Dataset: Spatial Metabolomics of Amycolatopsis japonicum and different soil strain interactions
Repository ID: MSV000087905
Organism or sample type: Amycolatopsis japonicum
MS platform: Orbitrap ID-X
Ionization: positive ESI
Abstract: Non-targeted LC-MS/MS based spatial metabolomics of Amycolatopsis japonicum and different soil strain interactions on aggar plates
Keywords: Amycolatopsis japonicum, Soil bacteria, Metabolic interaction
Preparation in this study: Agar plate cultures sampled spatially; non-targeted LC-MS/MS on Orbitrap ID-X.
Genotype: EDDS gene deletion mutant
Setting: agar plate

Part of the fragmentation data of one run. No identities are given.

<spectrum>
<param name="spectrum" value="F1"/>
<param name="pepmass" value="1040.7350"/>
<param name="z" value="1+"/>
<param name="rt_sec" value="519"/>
<productMz>1024.7181 386.3526 1006.7105 988.7031 387.3555 369.3262 388.3598 746.5700 121.1006 970.6910</productMz>
<rel_int>100 48 44 19 18 8 7 6 5 5</rel_int>
</spectrum>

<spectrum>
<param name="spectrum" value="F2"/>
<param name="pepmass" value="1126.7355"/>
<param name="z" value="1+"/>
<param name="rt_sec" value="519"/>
<productMz>1084.7451 1110.7297 1066.7311 386.3523 387.3563 1092.7214 1024.7238 1048.7168 388.3605 988.6993</productMz>
<rel_int>100 66 48 45 33 28 22 15 12 12</rel_int>
</spectrum>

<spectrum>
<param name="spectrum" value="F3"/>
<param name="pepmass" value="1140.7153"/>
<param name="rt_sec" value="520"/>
<productMz>1140.7252 1078.7175 1096.7347 386.3529 1122.7209 1060.7034 412.3637 1036.6923 524.6442 1009.7220</productMz>
<rel_int>100 35 30 28 19 10 5 5 4 4</rel_int>
</spectrum>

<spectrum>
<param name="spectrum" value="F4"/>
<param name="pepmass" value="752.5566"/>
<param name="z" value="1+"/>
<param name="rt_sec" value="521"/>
<productMz>752.5576 386.3545 612.4703 416.3630 594.4717 297.8234 115.0051 107.8492</productMz>
<rel_int>100 34 32 13 9 6 4 4</rel_int>
</spectrum>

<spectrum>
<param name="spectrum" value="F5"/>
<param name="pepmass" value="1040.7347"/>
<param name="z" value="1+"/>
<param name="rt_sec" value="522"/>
<productMz>1024.7211 1006.7134 372.3372 387.3562 988.7024 386.3533 388.3606 970.6899 762.5903 115.8540</productMz>
<rel_int>100 46 31 24 23 19 8 7 7 5</rel_int>
</spectrum>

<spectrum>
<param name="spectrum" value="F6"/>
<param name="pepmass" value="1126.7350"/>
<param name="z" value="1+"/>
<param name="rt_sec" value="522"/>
<productMz>1084.7473 1110.7277 1066.7355 386.3547 387.3569 1024.7295 1048.7249 1092.7169 388.3614 970.7007</productMz>
<rel_int>100 68 47 38 32 19 15 13 12 12</rel_int>
</spectrum>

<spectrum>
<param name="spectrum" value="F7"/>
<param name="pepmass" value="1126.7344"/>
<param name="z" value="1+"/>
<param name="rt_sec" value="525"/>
<productMz>1084.7443 1110.7224 1066.7301 386.3527 387.3560 372.3367 1048.7126 1092.7201 1024.7227 1074.6987</productMz>
<rel_int>100 70 61 30 28 26 23 21 16 14</rel_int>
</spectrum>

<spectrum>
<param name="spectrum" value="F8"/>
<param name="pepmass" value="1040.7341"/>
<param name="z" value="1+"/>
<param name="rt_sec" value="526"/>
<productMz>1023.7260 1005.7149 386.3520 987.7028 387.3550 969.6926 761.5850 369.3253 370.3289 613.4763</productMz>
<rel_int>100 55 39 31 30 13 12 8 6 5</rel_int>
</spectrum>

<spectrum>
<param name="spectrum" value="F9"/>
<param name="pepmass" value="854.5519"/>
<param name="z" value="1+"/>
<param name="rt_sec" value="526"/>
<productMz>854.5498 386.3520 810.5599 670.4773 526.4356 610.4565 750.5398 412.3680 592.4460 652.4664</productMz>
<rel_int>100 86 80 38 29 26 25 8 6 6</rel_int>
</spectrum>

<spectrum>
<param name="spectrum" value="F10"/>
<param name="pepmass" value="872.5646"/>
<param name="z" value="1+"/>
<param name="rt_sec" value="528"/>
<productMz>829.5764 387.3564 386.3534 689.4938 527.4399 769.5524 526.4395 629.4705 688.4896 671.4877</productMz>
<rel_int>100 42 37 32 20 16 14 12 9 8</rel_int>
</spectrum>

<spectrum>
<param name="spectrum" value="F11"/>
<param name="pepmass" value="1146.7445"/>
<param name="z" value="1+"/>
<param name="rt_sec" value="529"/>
<productMz>1146.7430 1102.7487 1128.7345 1084.7518 387.3547 1066.7258 1042.7302 565.9348 240.2621 107.0006</productMz>
<rel_int>100 36 26 16 12 11 8 7 6 3</rel_int>
</spectrum>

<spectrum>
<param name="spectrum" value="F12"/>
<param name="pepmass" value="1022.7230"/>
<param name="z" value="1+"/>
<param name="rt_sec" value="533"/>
<productMz>1022.7230 386.3531 1004.7158 986.7101 412.3663 317.0340 373.7140 109.1009 108.9555</productMz>
<rel_int>100 20 18 7 4 3 2 2 1</rel_int>
</spectrum>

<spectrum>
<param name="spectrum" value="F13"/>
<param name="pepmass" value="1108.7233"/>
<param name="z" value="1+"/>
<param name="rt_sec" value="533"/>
<productMz>1065.7371 1047.7278 386.3537 387.3569 1005.7249 1091.7185 987.6974 1029.7274 771.5691 369.3273</productMz>
<rel_int>100 47 41 37 19 17 11 8 7 6</rel_int>
</spectrum>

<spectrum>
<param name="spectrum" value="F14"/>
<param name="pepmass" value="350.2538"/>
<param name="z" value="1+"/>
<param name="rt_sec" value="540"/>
<productMz>133.1042 171.1199 143.0887 105.0727 109.0312 115.0936 135.0835 156.1202 107.0522 91.0203</productMz>
<rel_int>100 72 45 39 20 19 18 8 7 5</rel_int>
</spectrum>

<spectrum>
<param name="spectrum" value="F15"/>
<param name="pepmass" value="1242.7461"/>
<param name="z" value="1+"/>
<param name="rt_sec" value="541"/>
<productMz>1242.7455 386.3532 1198.7555 1224.7374 1136.7537 1154.7678 1180.7413 400.3686 760.5867 1118.7389</productMz>
<rel_int>100 28 26 16 15 14 14 6 5 5</rel_int>
</spectrum>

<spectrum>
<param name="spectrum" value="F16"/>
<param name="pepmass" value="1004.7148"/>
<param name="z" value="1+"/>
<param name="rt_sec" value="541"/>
<productMz>1004.7146 986.7073 386.3533 431.8630 578.1850 568.2114 169.0726 140.8660</productMz>
<rel_int>100 19 15 4 3 3 3 2</rel_int>
</spectrum>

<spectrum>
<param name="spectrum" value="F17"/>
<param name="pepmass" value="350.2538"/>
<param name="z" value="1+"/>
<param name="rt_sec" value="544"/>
<productMz>171.1199 133.1041 115.0935 143.0886 105.0727 87.0621 135.0835 109.0312 91.0207 107.0519</productMz>
<rel_int>100 90 71 69 41 20 17 14 13 9</rel_int>
</spectrum>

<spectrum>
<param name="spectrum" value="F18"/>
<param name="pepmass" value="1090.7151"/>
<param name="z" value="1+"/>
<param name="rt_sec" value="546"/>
<productMz>1090.7135 1046.7220 386.3538 1028.7142 986.6831 1072.6941 794.6577 1010.7152 890.6352 369.3252</productMz>
<rel_int>100 36 28 19 8 7 5 4 4 4</rel_int>
</spectrum>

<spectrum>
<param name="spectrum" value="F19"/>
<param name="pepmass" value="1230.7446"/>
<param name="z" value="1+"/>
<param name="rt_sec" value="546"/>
<productMz>1187.7571 388.3699 1213.7366 1169.7507 389.3737 1125.7596 1143.7786 1107.7401 1047.7308 1065.7325</productMz>
<rel_int>100 89 84 78 66 62 59 40 39 30</rel_int>
</spectrum>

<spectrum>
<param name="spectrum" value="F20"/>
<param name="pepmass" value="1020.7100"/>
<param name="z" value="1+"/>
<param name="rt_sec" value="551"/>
<productMz>1020.7103 1002.7000 984.6841 386.3525 230.8052 148.0817 104.0047</productMz>
<rel_int>100 18 14 10 8 6 4</rel_int>
</spectrum>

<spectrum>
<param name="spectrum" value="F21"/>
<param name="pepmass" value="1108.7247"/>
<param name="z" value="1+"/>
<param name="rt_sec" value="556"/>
<productMz>1108.7255 386.3530 1064.7394 1090.7131 1072.7112 1046.7225 1028.7173 1004.7283 968.6970 1010.7006</productMz>
<rel_int>100 36 35 34 22 18 18 14 12 10</rel_int>
</spectrum>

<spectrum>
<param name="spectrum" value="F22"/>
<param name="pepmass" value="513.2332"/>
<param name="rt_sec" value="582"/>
<productMz>209.1186 237.1139 89.0600 133.0863 203.0561 328.2086 134.0898 293.1768 90.0630 327.2024</productMz>
<rel_int>100 86 44 22 14 12 9 9 8 7</rel_int>
</spectrum>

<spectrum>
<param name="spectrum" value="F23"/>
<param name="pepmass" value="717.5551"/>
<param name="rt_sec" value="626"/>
<productMz>89.0607 133.0877 503.3138 504.3178 90.0641 134.0915 177.1142 87.0449 101.9673 565.0095</productMz>
<rel_int>100 59 21 20 13 13 12 9 5 5</rel_int>
</spectrum>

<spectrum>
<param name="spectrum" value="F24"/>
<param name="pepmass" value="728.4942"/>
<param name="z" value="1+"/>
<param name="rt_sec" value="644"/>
<productMz>435.3184 125.0979 417.3080 293.2167 107.0870 149.0985 275.2054 247.1735 399.2962 265.1844</productMz>
<rel_int>100 45 22 21 21 19 12 12 11 9</rel_int>
</spectrum>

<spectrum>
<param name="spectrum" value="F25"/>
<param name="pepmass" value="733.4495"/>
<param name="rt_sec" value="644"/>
<productMz>89.0607 133.0878 548.3455 87.0451 134.0912 177.1149 90.0642 547.3418 131.0721 221.1419</productMz>
<rel_int>100 63 17 14 13 12 12 8 4 3</rel_int>
</spectrum>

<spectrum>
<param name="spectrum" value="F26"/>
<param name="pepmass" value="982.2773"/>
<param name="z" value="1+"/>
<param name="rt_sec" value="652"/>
<productMz>299.0624 359.0286 355.0700 149.0447 221.0845 239.0953 281.0521 429.0896 357.0677 225.0431</productMz>
<rel_int>100 73 66 64 64 57 54 50 37 36</rel_int>
</spectrum>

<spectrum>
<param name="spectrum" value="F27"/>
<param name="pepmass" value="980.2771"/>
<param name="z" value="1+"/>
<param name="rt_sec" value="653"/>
<productMz>299.0618 359.0282 355.0693 429.0890 221.0844 281.0513 149.0443 239.0945 225.0427 341.0171</productMz>
<rel_int>100 74 71 54 50 46 42 41 35 28</rel_int>
</spectrum>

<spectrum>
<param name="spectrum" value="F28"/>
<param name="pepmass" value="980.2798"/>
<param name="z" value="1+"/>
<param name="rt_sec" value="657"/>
<productMz>299.0617 355.0695 359.0280 149.0443 221.0841 281.0511 239.0945 429.0885 300.0622 356.0701</productMz>
<rel_int>100 68 64 58 58 51 48 42 41 39</rel_int>
</spectrum>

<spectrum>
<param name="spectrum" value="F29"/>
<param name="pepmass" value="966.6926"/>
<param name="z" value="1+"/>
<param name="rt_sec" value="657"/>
<productMz>133.0866 767.4686 177.1133 966.6994 131.0709 221.1401 309.1919 175.0975 117.0914 353.2175</productMz>
<rel_int>100 28 26 25 11 10 5 5 4 4</rel_int>
</spectrum>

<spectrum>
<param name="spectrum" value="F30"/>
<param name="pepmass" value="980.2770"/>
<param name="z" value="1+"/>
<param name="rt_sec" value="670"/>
<productMz>299.0619 359.0278 355.0696 221.0843 149.0443 281.0511 239.0946 300.0623 225.0426 301.0597</productMz>
<rel_int>100 62 60 59 59 48 46 36 36 31</rel_int>
</spectrum>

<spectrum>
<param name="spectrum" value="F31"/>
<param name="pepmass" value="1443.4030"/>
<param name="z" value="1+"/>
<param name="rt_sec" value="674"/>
<productMz>355.0699 359.0283 299.0623 285.0102 356.0709 429.0896 149.0447 357.0680 371.1012 281.0529</productMz>
<rel_int>100 67 62 57 40 33 26 25 25 24</rel_int>
</spectrum>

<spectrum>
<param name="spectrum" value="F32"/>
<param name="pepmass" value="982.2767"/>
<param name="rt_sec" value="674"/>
<productMz>299.0643 355.0724 149.0457 221.0859 359.0306 225.0450 281.0536 239.0972 429.0918 300.0651</productMz>
<rel_int>100 69 64 62 61 44 43 42 42 39</rel_int>
</spectrum>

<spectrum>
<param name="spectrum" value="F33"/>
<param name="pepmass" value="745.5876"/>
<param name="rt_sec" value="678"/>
<productMz>677.4933 89.0608 133.0878 87.0452 504.3188 177.1146 134.0905 90.0638 503.3136 327.2078</productMz>
<rel_int>100 44 29 7 7 6 5 4 4 3</rel_int>
</spectrum>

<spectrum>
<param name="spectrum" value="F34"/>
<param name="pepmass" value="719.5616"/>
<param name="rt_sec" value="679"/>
<productMz>89.0607 133.0878 90.0642 134.0912 505.3203 506.3230 87.0451 135.0926 177.1145 91.0653</productMz>
<rel_int>100 58 21 21 14 12 12 11 10 8</rel_int>
</spectrum>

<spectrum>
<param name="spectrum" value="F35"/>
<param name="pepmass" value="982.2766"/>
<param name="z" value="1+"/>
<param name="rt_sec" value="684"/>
<productMz>299.0618 149.0448 359.0279 355.0691 221.0845 281.0517 225.0429 239.0948 429.0883 300.0627</productMz>
<rel_int>100 61 61 59 59 49 47 45 41 39</rel_int>
</spectrum>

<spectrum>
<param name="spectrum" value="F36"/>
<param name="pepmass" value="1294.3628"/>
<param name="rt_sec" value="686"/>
<productMz>355.0690 359.0278 299.0616 285.0095 429.0887 341.0172 281.0515 371.1008 268.9779 149.0442</productMz>
<rel_int>100 50 40 34 27 21 20 20 16 15</rel_int>
</spectrum>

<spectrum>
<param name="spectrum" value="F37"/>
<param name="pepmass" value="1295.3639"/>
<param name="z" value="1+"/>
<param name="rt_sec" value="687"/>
<productMz>355.0688 359.0274 285.0096 299.0617 356.0700 429.0878 149.0443 357.0661 371.1005 281.0507</productMz>
<rel_int>100 59 49 46 35 33 28 27 25 22</rel_int>
</spectrum>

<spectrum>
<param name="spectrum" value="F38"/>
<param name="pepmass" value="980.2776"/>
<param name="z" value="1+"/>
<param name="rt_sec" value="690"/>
<productMz>299.0619 355.0695 359.0280 429.0885 221.0845 281.0514 149.0447 239.0948 225.0430 341.0177</productMz>
<rel_int>100 72 65 61 50 49 47 39 33 27</rel_int>
</spectrum>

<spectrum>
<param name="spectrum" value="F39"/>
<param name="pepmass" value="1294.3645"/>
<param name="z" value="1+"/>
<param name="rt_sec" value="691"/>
<productMz>355.0690 359.0276 285.0097 299.0616 356.0703 429.0879 357.0671 371.1010 149.0443 281.0513</productMz>
<rel_int>100 49 45 44 35 30 24 22 21 21</rel_int>
</spectrum>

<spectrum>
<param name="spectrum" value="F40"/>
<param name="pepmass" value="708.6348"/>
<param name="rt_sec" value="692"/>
<productMz>89.0613 327.2088 133.0886 495.2776 551.3416 607.4059 439.2135 663.4683 177.1160 89.0544</productMz>
<rel_int>100 90 80 45 26 20 16 15 15 14</rel_int>
</spectrum>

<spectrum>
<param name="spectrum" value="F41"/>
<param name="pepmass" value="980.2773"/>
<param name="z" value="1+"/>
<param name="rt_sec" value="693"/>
<productMz>299.0619 355.0692 359.0278 429.0881 221.0845 281.0513 149.0448 239.0950 225.0430 415.0364</productMz>
<rel_int>100 77 73 59 56 50 48 41 37 27</rel_int>
</spectrum>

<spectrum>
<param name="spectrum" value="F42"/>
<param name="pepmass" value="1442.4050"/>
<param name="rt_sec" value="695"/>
<productMz>355.0691 359.0277 299.0612 285.0096 429.0883 281.0511 341.0180 149.0443 371.1001 225.0423</productMz>
<rel_int>100 50 46 43 35 20 19 18 17 13</rel_int>
</spectrum>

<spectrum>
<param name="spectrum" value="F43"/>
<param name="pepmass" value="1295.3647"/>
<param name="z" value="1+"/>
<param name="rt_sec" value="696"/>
<productMz>355.0689 359.0274 299.0618 285.0096 356.0698 429.0872 149.0448 1227.2831 281.0513 360.0276</productMz>
<rel_int>100 55 45 45 36 28 22 21 20 19</rel_int>
</spectrum>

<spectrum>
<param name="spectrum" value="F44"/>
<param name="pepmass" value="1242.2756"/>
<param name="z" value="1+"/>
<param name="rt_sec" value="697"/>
<productMz>559.5178 560.5214 138.1372 138.1475 569.2209 498.3229 647.6282 512.9811 429.7360 138.1200</productMz>
<rel_int>100 76 12 11 10 9 9 8 8 7</rel_int>
</spectrum>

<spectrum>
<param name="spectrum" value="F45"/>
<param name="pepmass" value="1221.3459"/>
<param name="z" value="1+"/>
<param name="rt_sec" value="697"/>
<productMz>355.0691 359.0277 285.0095 299.0616 356.0698 357.0670 429.0884 149.0441 281.0510 371.1006</productMz>
<rel_int>100 57 51 46 40 32 29 26 24 23</rel_int>
</spectrum>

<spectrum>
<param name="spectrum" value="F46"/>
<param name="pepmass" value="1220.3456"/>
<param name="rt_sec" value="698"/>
<productMz>355.0696 359.0281 285.0100 299.0621 429.0885 371.1008 281.0515 341.0179 149.0448 268.9784</productMz>
<rel_int>100 53 43 41 33 23 21 20 18 14</rel_int>
</spectrum>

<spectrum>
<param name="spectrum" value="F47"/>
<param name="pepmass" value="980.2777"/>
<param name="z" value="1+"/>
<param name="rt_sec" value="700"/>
<productMz>299.0621 355.0694 359.0281 429.0886 281.0515 221.0846 149.0449 239.0950 225.0431 341.0181</productMz>
<rel_int>100 74 72 52 50 49 46 42 39 28</rel_int>
</spectrum>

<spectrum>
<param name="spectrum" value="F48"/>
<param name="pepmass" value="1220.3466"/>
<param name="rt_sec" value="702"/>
<productMz>355.0696 359.0281 285.0099 299.0621 429.0886 371.1008 281.0515 341.0179 149.0447 268.9785</productMz>
<rel_int>100 53 41 39 35 24 21 20 16 13</rel_int>
</spectrum>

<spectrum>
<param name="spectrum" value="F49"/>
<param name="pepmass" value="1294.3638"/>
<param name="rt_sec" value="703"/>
<productMz>355.0688 359.0272 285.0094 299.0616 429.0876 371.1000 341.0172 281.0509 149.0444 268.9778</productMz>
<rel_int>100 60 46 44 31 24 22 21 20 14</rel_int>
</spectrum>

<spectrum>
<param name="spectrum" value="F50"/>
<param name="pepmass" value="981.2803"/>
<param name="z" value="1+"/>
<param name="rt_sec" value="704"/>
<productMz>299.0616 355.0687 359.0273 149.0448 221.0843 281.0510 239.0949 429.0873 356.0694 225.0429</productMz>
<rel_int>100 74 65 59 57 55 50 42 41 41</rel_int>
</spectrum>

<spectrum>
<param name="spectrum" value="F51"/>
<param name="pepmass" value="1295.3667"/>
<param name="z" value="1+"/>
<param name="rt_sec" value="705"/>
<productMz>355.0688 359.0272 356.0698 285.0092 299.0615 357.0667 360.0276 429.0878 149.0442 361.0257</productMz>
<rel_int>100 61 60 53 51 47 31 29 29 24</rel_int>
</spectrum>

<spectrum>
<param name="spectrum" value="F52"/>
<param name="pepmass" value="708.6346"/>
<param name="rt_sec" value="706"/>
<productMz>89.0607 327.2067 133.0877 495.2734 551.3377 607.4013 663.4644 439.2100 177.1150 708.6394</productMz>
<rel_int>100 72 71 65 38 29 22 19 14 13</rel_int>
</spectrum>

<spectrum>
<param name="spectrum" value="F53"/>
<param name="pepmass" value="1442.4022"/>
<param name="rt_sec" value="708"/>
<productMz>355.0691 359.0277 285.0095 299.0616 429.0882 281.0514 371.0996 149.0444 341.0176 225.0428</productMz>
<rel_int>100 51 49 40 33 25 20 19 17 14</rel_int>
</spectrum>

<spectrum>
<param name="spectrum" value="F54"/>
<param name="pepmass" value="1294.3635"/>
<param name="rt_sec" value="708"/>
<productMz>355.0688 359.0273 285.0094 299.0615 429.0879 371.1002 281.0509 341.0170 149.0441 268.9778</productMz>
<rel_int>100 56 46 44 30 22 21 21 19 14</rel_int>
</spectrum>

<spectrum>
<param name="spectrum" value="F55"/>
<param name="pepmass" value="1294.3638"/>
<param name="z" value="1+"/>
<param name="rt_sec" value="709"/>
<productMz>355.0692 356.0701 359.0277 285.0096 299.0616 357.0673 360.0281 149.0441 429.0883 361.0259</productMz>
<rel_int>100 63 55 54 51 43 33 29 26 24</rel_int>
</spectrum>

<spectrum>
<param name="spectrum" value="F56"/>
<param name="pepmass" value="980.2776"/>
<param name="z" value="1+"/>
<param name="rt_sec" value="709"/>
<productMz>299.0615 355.0688 359.0273 429.0876 221.0842 149.0445 281.0509 239.0946 225.0428 415.0357</productMz>
<rel_int>100 77 74 57 55 50 49 42 36 27</rel_int>
</spectrum>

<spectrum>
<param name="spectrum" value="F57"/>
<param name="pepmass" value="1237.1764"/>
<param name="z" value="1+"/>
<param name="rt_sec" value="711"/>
<productMz>149.0445 1028.9915 852.8535 850.8588 940.9277 1117.0621 536.9680 851.8526 1183.6185 939.9207</productMz>
<rel_int>100 87 74 58 56 55 49 49 47 38</rel_int>
</spectrum>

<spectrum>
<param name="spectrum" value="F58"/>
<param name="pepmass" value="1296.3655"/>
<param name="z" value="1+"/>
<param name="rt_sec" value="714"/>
<productMz>355.0686 359.0271 299.0614 285.0094 356.0694 429.0876 357.0666 149.0442 281.0508 371.1000</productMz>
<rel_int>100 52 50 49 38 27 27 25 24 21</rel_int>
</spectrum>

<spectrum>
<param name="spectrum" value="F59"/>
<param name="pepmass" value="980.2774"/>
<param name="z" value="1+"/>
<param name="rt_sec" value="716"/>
<productMz>299.0619 355.0693 359.0278 429.0882 221.0844 281.0514 149.0448 239.0949 225.0430 341.0177</productMz>
<rel_int>100 72 67 54 50 47 45 37 35 25</rel_int>
</spectrum>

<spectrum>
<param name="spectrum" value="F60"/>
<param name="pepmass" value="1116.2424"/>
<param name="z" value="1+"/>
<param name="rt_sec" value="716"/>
<productMz>149.0447 728.9235 221.0847 816.9940 742.9770 594.9388 239.0950 534.9708 905.0640 460.9517</productMz>
<rel_int>100 82 68 62 50 50 49 46 41 35</rel_int>
</spectrum>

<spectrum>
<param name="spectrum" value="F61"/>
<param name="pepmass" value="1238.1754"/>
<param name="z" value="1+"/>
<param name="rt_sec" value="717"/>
<productMz>850.8553 149.0447 1026.9972 938.9263 1115.0613 534.9713 460.9523 849.8553 221.0847 536.9687</productMz>
<rel_int>100 94 86 64 57 45 41 38 37 36</rel_int>
</spectrum>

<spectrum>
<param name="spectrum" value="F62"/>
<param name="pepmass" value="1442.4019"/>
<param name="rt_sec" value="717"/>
<productMz>355.0693 359.0280 285.0100 299.0618 429.0880 371.1007 281.0514 341.0183 149.0447 268.9786</productMz>
<rel_int>100 59 46 43 31 23 21 20 18 15</rel_int>
</spectrum>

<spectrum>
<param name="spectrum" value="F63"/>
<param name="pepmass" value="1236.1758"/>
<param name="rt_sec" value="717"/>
<productMz>848.8564 1024.9968 149.0445 534.9705 936.9252 460.9518 1113.0675 221.0844 862.9069 668.9555</productMz>
<rel_int>100 87 73 67 61 59 45 42 40 40</rel_int>
</spectrum>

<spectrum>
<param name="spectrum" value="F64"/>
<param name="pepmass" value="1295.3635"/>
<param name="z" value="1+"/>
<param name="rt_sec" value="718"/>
<productMz>355.0693 359.0279 285.0097 299.0617 356.0701 429.0884 357.0675 149.0444 281.0511 371.1005</productMz>
<rel_int>100 57 48 46 36 30 28 24 24 23</rel_int>
</spectrum>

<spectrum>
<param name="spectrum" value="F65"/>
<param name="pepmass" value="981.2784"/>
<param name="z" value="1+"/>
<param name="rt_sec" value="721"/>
<productMz>299.0623 355.0699 149.0450 359.0283 221.0848 281.0520 300.0629 239.0953 429.0885 225.0434</productMz>
<rel_int>100 69 63 62 62 49 48 46 45 42</rel_int>
</spectrum>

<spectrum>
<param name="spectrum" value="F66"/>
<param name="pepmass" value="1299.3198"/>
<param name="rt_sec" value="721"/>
<productMz>1299.3186 355.0692 357.0674 356.0699 285.0097 299.0618 361.0260 359.0276 360.0278 358.0676</productMz>
<rel_int>100 15 14 11 8 7 7 7 6 6</rel_int>
</spectrum>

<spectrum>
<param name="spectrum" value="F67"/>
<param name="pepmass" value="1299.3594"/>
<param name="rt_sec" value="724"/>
<productMz>355.0687 357.0669 356.0693 285.0095 299.0614 361.0255 359.0271 360.0279 149.0441 287.0073</productMz>
<rel_int>100 99 83 61 56 55 55 41 41 39</rel_int>
</spectrum>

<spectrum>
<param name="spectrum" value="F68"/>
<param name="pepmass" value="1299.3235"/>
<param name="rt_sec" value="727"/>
<productMz>1299.3169 355.0685 357.0668 356.0695 361.0250 299.0611 285.0092 359.0267 149.0439 360.0272</productMz>
<rel_int>100 15 14 12 9 8 8 8 6 6</rel_int>
</spectrum>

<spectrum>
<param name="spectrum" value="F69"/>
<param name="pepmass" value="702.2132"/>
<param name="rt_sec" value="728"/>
<productMz>89.0613 133.0885 503.3181 355.0779 177.1159 89.0544 359.0367 87.0456 299.0691 429.0992</productMz>
<rel_int>100 68 25 25 16 15 10 10 9 8</rel_int>
</spectrum>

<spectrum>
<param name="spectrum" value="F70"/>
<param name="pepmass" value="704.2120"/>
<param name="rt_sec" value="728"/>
<productMz>89.0607 133.0877 357.0735 355.0753 361.0322 223.0672 90.0642 134.0912 356.0760 285.0144</productMz>
<rel_int>100 50 36 28 17 16 15 15 15 15</rel_int>
</spectrum>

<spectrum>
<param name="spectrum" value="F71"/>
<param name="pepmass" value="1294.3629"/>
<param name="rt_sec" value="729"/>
<productMz>355.0693 359.0277 285.0098 299.0618 429.0881 371.1004 281.0512 341.0174 149.0447 268.9782</productMz>
<rel_int>100 52 44 40 32 22 20 20 17 13</rel_int>
</spectrum>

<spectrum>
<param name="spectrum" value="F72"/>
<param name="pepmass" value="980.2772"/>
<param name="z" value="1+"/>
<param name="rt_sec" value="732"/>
<productMz>299.0621 355.0695 359.0280 221.0845 429.0886 281.0515 149.0447 239.0949 225.0431 415.0366</productMz>
<rel_int>100 74 70 55 52 48 46 43 34 28</rel_int>
</spectrum>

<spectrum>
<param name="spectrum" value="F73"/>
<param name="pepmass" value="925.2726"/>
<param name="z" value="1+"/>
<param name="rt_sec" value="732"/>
<productMz>355.0691 356.0698 359.0273 299.0616 285.0099 360.0277 371.1004 429.0877 430.0886 341.0173</productMz>
<rel_int>100 67 53 40 40 30 30 30 27 22</rel_int>
</spectrum>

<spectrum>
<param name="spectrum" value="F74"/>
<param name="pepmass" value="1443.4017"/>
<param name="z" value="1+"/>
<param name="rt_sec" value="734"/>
<productMz>355.0689 359.0275 285.0095 356.0693 299.0617 357.0668 360.0278 281.0509 149.0442 429.0880</productMz>
<rel_int>100 60 59 56 51 40 31 30 30 29</rel_int>
</spectrum>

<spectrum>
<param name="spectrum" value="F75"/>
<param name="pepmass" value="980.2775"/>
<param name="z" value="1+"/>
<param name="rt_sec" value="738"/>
<productMz>299.0618 359.0276 355.0689 149.0445 221.0842 281.0511 429.0879 239.0947 300.0624 225.0428</productMz>
<rel_int>100 67 65 58 56 48 45 43 41 41</rel_int>
</spectrum>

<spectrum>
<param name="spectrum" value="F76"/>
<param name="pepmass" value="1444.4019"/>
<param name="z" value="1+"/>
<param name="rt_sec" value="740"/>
<productMz>355.0690 359.0275 299.0616 285.0096 356.0697 429.0879 149.0445 281.0511 371.0999 357.0667</productMz>
<rel_int>100 54 50 49 35 34 24 23 20 20</rel_int>
</spectrum>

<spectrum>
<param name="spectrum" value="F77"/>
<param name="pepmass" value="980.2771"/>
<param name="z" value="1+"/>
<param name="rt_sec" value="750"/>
<productMz>299.0614 355.0687 359.0271 429.0874 281.0510 221.0842 149.0445 239.0945 225.0428 415.0356</productMz>
<rel_int>100 74 67 53 50 49 47 40 33 26</rel_int>
</spectrum>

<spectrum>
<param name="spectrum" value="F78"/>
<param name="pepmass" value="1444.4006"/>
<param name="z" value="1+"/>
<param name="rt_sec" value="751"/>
<productMz>355.0695 359.0281 299.0619 285.0097 356.0702 429.0888 149.0442 357.0675 371.1006 281.0511</productMz>
<rel_int>100 56 50 48 37 33 27 22 21 20</rel_int>
</spectrum>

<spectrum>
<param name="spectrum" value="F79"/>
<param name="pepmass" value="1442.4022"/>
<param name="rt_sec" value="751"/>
<productMz>355.0690 359.0276 299.0616 285.0096 429.0881 281.0510 341.0174 371.1001 149.0443 268.9778</productMz>
<rel_int>100 57 44 42 36 24 21 19 16 16</rel_int>
</spectrum>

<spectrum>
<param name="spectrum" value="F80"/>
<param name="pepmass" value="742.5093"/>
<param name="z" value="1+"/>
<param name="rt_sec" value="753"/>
<productMz>657.4473 125.0977 675.4577 461.3337 639.4360 149.0982 265.1840 107.0869 449.2971 331.2324</productMz>
<rel_int>100 57 54 48 39 35 34 32 27 21</rel_int>
</spectrum>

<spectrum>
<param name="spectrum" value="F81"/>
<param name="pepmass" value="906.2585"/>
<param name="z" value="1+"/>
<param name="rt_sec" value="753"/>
<productMz>355.0691 429.0880 359.0277 299.0617 221.0843 149.0446 239.0947 285.0097 341.0174 225.0429</productMz>
<rel_int>100 80 71 53 48 37 36 31 30 29</rel_int>
</spectrum>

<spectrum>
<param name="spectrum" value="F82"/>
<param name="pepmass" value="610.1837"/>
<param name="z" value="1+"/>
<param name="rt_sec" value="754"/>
<productMz>355.0698 285.0101 221.0846 299.0621 239.0951 149.0450 281.0515 91.0573 268.9787 418.9948</productMz>
<rel_int>100 30 26 25 19 16 13 13 11 7</rel_int>
</spectrum>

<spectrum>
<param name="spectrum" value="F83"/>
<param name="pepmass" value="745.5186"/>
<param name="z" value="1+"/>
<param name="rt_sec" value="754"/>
<productMz>660.4565 678.4684 125.0978 642.4476 149.0983 107.0870 463.3398 126.1012 150.1018 265.1836</productMz>
<rel_int>100 49 48 40 31 28 25 25 23 20</rel_int>
</spectrum>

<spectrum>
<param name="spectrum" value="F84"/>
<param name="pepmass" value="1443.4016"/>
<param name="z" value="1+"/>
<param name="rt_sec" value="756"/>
<productMz>355.0700 359.0281 285.0104 299.0626 357.0681 356.0707 149.0448 361.0261 429.0888 360.0288</productMz>
<rel_int>100 60 58 54 52 52 34 34 30 28</rel_int>
</spectrum>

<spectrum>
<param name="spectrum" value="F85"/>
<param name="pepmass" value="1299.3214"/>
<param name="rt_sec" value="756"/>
<productMz>1299.3174 357.0673 355.0691 356.0700 361.0252 299.0616 285.0095 359.0275 360.0281 149.0442</productMz>
<rel_int>100 11 10 9 6 6 6 5 5 4</rel_int>
</spectrum>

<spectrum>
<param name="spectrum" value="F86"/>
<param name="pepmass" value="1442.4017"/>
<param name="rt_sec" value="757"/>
<productMz>355.0688 359.0276 285.0096 299.0615 429.0880 281.0509 371.1004 341.0170 149.0442 268.9779</productMz>
<rel_int>100 54 44 43 32 21 20 19 17 14</rel_int>
</spectrum>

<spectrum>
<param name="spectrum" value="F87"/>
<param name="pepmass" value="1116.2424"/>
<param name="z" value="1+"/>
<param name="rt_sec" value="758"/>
<productMz>149.0446 730.9205 221.0846 239.0948 818.9944 167.0553 744.9722 907.0605 596.9373 299.0618</productMz>
<rel_int>100 70 69 61 60 42 41 32 30 30</rel_int>
</spectrum>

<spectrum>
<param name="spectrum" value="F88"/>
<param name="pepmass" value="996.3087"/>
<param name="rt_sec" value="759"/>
<productMz>355.0688 359.0275 285.0097 299.0617 371.1003 429.0877 281.0512 341.0173 149.0444 268.9781</productMz>
<rel_int>100 47 41 33 27 26 18 16 13 12</rel_int>
</spectrum>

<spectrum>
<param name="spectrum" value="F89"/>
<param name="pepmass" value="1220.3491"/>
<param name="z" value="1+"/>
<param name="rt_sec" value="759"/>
<productMz>355.0690 356.0697 285.0097 357.0670 359.0276 299.0618 360.0278 361.0259 149.0446 429.0874</productMz>
<rel_int>100 73 56 55 54 47 37 29 29 28</rel_int>
</spectrum>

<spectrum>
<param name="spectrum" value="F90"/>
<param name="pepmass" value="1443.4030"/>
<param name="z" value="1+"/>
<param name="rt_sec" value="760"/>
<productMz>355.0695 359.0282 299.0618 285.0098 356.0703 429.0887 149.0444 341.0175 281.0514 371.1007</productMz>
<rel_int>100 55 50 49 36 35 26 24 24 20</rel_int>
</spectrum>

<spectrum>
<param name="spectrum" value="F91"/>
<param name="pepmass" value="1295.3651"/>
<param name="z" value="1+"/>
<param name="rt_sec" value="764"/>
<productMz>355.0693 356.0700 359.0279 285.0096 299.0616 357.0673 360.0281 149.0442 429.0886 361.0261</productMz>
<rel_int>100 59 53 52 50 42 30 29 27 23</rel_int>
</spectrum>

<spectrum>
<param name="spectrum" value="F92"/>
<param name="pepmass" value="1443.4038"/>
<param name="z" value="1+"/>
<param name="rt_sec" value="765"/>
<productMz>355.0686 359.0271 285.0094 299.0613 356.0690 429.0873 149.0443 341.0167 281.0507 360.0274</productMz>
<rel_int>100 60 57 52 35 30 27 24 24 22</rel_int>
</spectrum>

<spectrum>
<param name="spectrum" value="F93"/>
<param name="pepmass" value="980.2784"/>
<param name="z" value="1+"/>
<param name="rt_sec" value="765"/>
<productMz>299.0619 355.0692 359.0278 429.0881 221.0844 149.0447 281.0515 239.0949 225.0431 341.0176</productMz>
<rel_int>100 70 69 54 51 49 48 42 39 28</rel_int>
</spectrum>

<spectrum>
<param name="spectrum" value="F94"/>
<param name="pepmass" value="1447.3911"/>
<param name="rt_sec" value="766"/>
<productMz>355.0707 357.0691 356.0716 299.0632 359.0295 285.0108 361.0273 360.0291 358.0700 149.0451</productMz>
<rel_int>100 88 72 57 56 54 46 43 36 34</rel_int>
</spectrum>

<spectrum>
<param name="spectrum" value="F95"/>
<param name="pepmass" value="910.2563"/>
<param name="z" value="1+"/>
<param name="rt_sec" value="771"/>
<productMz>357.0667 239.0943 361.0252 431.0858 299.0612 301.0592 355.0685 167.0550 356.0690 359.0265</productMz>
<rel_int>100 99 97 80 71 65 61 60 58 57</rel_int>
</spectrum>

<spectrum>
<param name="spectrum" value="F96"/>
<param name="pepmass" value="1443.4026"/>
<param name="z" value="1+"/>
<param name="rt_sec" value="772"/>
<productMz>355.0699 285.0103 359.0284 299.0622 356.0707 357.0685 360.0286 149.0447 361.0266 281.0514</productMz>
<rel_int>100 68 65 64 63 56 37 37 35 30</rel_int>
</spectrum>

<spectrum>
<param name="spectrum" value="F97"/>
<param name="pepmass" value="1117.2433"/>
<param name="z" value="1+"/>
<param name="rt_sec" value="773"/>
<productMz>149.0448 221.0845 730.9233 818.9930 239.0950 907.0620 744.9753 299.0625 596.9366 728.9248</productMz>
<rel_int>100 81 69 68 62 49 45 37 32 31</rel_int>
</spectrum>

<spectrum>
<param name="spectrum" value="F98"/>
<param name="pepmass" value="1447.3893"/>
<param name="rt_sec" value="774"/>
<productMz>355.0699 357.0678 356.0703 285.0102 299.0623 359.0280 361.0261 360.0280 149.0446 301.0607</productMz>
<rel_int>100 78 66 59 54 51 45 43 38 33</rel_int>
</spectrum>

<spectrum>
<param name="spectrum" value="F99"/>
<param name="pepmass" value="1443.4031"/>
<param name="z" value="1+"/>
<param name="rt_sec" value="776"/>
<productMz>355.0699 359.0283 285.0102 299.0623 356.0706 357.0680 149.0446 281.0516 360.0288 429.0889</productMz>
<rel_int>100 61 60 53 52 36 35 29 29 26</rel_int>
</spectrum>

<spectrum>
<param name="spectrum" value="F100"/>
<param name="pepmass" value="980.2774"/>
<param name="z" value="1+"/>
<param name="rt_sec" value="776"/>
<productMz>299.0618 149.0447 355.0694 359.0280 221.0844 281.0515 239.0950 225.0430 429.0884 300.0624</productMz>
<rel_int>100 61 60 59 58 49 43 43 38 35</rel_int>
</spectrum>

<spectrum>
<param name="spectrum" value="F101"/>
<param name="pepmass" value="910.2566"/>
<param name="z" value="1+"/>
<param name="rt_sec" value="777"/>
<productMz>357.0676 431.0868 361.0258 355.0694 221.0844 356.0701 149.0446 299.0619 301.0597 239.0948</productMz>
<rel_int>100 90 74 73 63 60 58 51 46 46</rel_int>
</spectrum>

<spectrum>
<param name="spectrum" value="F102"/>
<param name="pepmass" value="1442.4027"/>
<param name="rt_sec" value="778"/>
<productMz>355.0690 359.0275 299.0615 285.0096 429.0876 281.0511 371.1003 341.0174 149.0446 268.9779</productMz>
<rel_int>100 54 45 44 32 24 22 20 17 14</rel_int>
</spectrum>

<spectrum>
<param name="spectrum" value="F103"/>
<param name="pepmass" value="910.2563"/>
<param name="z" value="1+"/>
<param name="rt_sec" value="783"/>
<productMz>357.0675 431.0867 361.0263 355.0694 149.0448 221.0845 356.0700 299.0620 301.0600 359.0273</productMz>
<rel_int>100 83 66 65 61 58 58 49 45 41</rel_int>
</spectrum>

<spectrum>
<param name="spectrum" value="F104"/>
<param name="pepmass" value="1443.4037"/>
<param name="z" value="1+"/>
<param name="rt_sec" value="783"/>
<productMz>355.0693 359.0279 285.0097 299.0618 356.0700 429.0881 149.0445 281.0509 371.1005 341.0176</productMz>
<rel_int>100 55 48 47 33 29 25 23 21 20</rel_int>
</spectrum>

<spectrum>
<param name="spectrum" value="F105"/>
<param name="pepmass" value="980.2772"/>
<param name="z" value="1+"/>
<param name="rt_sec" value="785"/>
<productMz>299.0616 355.0686 359.0273 221.0843 149.0447 281.0511 429.0874 239.0946 300.0621 225.0429</productMz>
<rel_int>100 64 61 56 52 47 44 43 42 38</rel_int>
</spectrum>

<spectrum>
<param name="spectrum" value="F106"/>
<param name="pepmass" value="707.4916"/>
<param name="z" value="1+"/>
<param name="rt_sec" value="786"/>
<productMz>496.2776 552.3419 608.4049 495.2740 664.4676 551.3364 439.2104 440.2140 607.4023 89.0605</productMz>
<rel_int>100 59 58 57 48 26 24 24 11 7</rel_int>
</spectrum>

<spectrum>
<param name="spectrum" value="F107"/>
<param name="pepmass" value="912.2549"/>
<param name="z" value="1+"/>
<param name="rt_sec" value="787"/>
<productMz>357.0706 361.0291 431.0906 433.0885 432.0912 301.0626 149.0457 358.0705 359.0698 221.0859</productMz>
<rel_int>100 72 64 59 56 56 53 52 51 49</rel_int>
</spectrum>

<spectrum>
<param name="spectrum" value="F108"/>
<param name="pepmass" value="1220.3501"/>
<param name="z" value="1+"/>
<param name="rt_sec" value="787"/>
<productMz>355.0689 359.0278 299.0615 285.0095 356.0699 429.0883 360.0277 149.0443 281.0512 430.0891</productMz>
<rel_int>100 53 50 48 47 29 26 24 23 20</rel_int>
</spectrum>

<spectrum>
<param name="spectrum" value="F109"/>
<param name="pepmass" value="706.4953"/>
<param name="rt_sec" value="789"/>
<productMz>495.2774 551.3414 607.4056 439.2137 663.4690 383.1497 495.1898 495.1517 551.2368 607.2872</productMz>
<rel_int>100 63 49 36 35 9 5 3 3 2</rel_int>
</spectrum>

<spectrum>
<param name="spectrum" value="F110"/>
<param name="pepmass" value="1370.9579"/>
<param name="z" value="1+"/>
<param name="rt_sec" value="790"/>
<productMz>663.4527 495.2656 551.3281 607.3906 439.2029 708.5103 383.1401 327.0778 355.0688</productMz>
<rel_int>100 93 68 67 25 18 6 2 2</rel_int>
</spectrum>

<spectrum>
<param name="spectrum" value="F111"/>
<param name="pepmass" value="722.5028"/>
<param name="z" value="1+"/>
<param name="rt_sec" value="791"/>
<productMz>89.0607 398.2851 327.2063 133.0877 397.2811 177.1150 495.2735 551.3381 283.1794 663.4592</productMz>
<rel_int>100 68 68 59 57 12 11 7 7 6</rel_int>
</spectrum>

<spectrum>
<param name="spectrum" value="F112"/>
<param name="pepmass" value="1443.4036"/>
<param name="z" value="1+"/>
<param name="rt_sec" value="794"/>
<productMz>355.0695 359.0281 285.0100 299.0620 356.0701 429.0883 149.0447 371.1007 341.0178 281.0516</productMz>
<rel_int>100 63 48 46 36 32 24 24 23 22</rel_int>
</spectrum>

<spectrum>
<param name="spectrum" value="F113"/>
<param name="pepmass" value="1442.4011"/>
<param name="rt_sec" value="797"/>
<productMz>355.0696 359.0282 285.0097 299.0620 429.0890 281.0512 371.1007 341.0177 149.0443 268.9780</productMz>
<rel_int>100 61 48 44 35 24 23 23 18 18</rel_int>
</spectrum>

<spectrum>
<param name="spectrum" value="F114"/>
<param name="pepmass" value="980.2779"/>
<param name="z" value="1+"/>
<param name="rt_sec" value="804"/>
<productMz>299.0618 149.0444 355.0695 221.0842 281.0512 359.0280 239.0945 429.0886 225.0428 300.0624</productMz>
<rel_int>100 60 59 59 57 57 46 45 41 35</rel_int>
</spectrum>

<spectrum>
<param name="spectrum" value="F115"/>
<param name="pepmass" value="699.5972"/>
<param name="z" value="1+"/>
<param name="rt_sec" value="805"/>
<productMz>105.0025 429.3135 104.9936 97.1030 85.1027 699.6026 83.0870 89.0072 111.1190 357.2900</productMz>
<rel_int>100 16 14 10 9 7 7 5 5 3</rel_int>
</spectrum>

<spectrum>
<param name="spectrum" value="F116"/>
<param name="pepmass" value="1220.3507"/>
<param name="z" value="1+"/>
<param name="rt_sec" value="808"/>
<productMz>355.0690 285.0097 359.0274 356.0695 299.0617 429.0877 341.0172 360.0283 149.0444 281.0513</productMz>
<rel_int>100 56 55 52 51 27 25 24 24 23</rel_int>
</spectrum>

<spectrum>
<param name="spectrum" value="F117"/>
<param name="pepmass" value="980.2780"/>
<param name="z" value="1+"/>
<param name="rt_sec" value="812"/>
<productMz>299.0624 149.0448 221.0848 300.0631 355.0704 239.0952 301.0603 225.0432 360.0286 359.0295</productMz>
<rel_int>100 68 66 61 60 53 51 47 47 46</rel_int>
</spectrum>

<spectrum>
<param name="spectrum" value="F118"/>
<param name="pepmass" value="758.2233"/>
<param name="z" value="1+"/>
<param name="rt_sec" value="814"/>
<productMz>299.0644 281.0538 359.0311 149.0458 415.0404 429.0929 355.0726 221.0863 503.1117 239.0969</productMz>
<rel_int>100 49 48 36 30 30 28 27 25 19</rel_int>
</spectrum>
